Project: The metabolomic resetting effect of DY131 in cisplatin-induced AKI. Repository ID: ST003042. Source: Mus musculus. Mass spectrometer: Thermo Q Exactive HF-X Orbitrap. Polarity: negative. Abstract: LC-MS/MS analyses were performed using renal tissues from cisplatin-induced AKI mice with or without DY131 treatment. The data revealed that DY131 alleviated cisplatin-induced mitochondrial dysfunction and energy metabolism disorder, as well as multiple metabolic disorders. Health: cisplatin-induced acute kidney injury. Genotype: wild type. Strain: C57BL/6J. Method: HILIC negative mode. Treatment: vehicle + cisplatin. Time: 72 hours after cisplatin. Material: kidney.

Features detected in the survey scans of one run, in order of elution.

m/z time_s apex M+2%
190.015 364 4.8e4 -
92.024 364 2.2e4 -
242.103 365 3.8e4 -
429.126 366 9.4e4 -
173.985 366 3.6e4 -
197.042 366 3.3e4 -
315.080 366 3.3e4 -
122.974 366 3.3e4 -
82.953 366 2.7e4 -
146.965 367 2.7e5 -
179.055 367 2.4e5 -
309.170 367 5.3e4 -
137.023 367 5.3e4 -
191.019 367 5.3e4 -
254.014 367 4.7e4 -
327.181 367 4.2e4 -
252.054 367 3.0e4 -
127.896 367 3.0e4 -
177.039 367 2.8e4 -
139.025 367 2.7e4 -
166.983 367 2.4e4 -
514.671 368 1.9e5 -
525.663 368 9.4e4 -
117.018 369 1.3e5 -
112.998 369 8.7e4 -
109.051 370 8.3e4 -
252.046 371 2.1e5 -
140.556 372 2.1e5 -
113.023 372 9.8e4 -
246.981 373 2.5e5 -
328.984 373 2.5e5 -
172.957 374 2.4e5 -
302.121 374 1.8e5 -
114.935 374 2.5e5 -
249.054 374 5.6e4 -
105.018 374 5.3e4 -
165.040 375 1.8e5 -
123.901 375 1.5e5 -
158.042 375 5.2e4 -
203.028 376 1.8e5 -
131.034 377 2.5e5 -
206.154 377 3.2e4 -
173.092 380 1.0e5 -
286.060 380 7.2e4 -
342.019 380 2.3e4 -
303.232 380 1.6e4 -
425.123 380 1.1e4 -
320.037 381 1.1e5 -
209.056 381 6.0e4 -
183.076 381 5.1e4 -
242.079 381 4.8e4 -
218.006 381 3.7e4 -
156.000 381 2.7e4 -
280.236 381 2.5e4 -
159.029 382 1.3e5 -
102.055 382 4.3e4 -
127.896 382 2.5e4 -
71.013 383 1.3e5 -
290.019 384 1.8e5 -
265.083 384 8.6e4 -
100.003 384 3.1e4 -
249.055 384 2.5e4 -
153.029 384 2.3e4 -
190.036 384 2.0e4 -
230.066 385 2.1e5 -
150.041 385 7.9e4 -
193.035 385 6.5e4 -
82.953 385 3.9e4 -
232.013 385 3.9e4 -
294.029 385 2.8e4 -
212.092 385 2.6e4 -
154.036 385 2.4e4 -
302.072 385 2.2e4 -
132.867 385 2.1e4 -
306.076 385 1.9e4 -
208.934 385 1.7e4 -
325.184 385 1.4e4 -
213.051 386 1.2e5 -
239.077 386 6.1e4 -
315.081 386 4.0e4 -
349.150 387 4.6e4 -
235.953 387 4.0e4 -
254.015 387 3.0e4 -
297.004 387 2.3e4 -
207.063 387 2.0e4 -
236.105 387 1.1e4 -
159.065 388 1.1e5 -
337.077 388 1.0e5 -
254.981 388 8.8e4 -
143.070 388 5.1e4 -
158.045 388 4.1e4 -
146.023 388 3.0e4 -
209.045 388 2.4e4 -
224.022 388 2.7e5 -
127.014 388 4.7e4 -
360.035 388 3.2e4 -
250.144 388 2.0e4 -
228.087 389 1.2e5 -
284.089 389 3.7e4 -
189.978 389 2.5e4 -
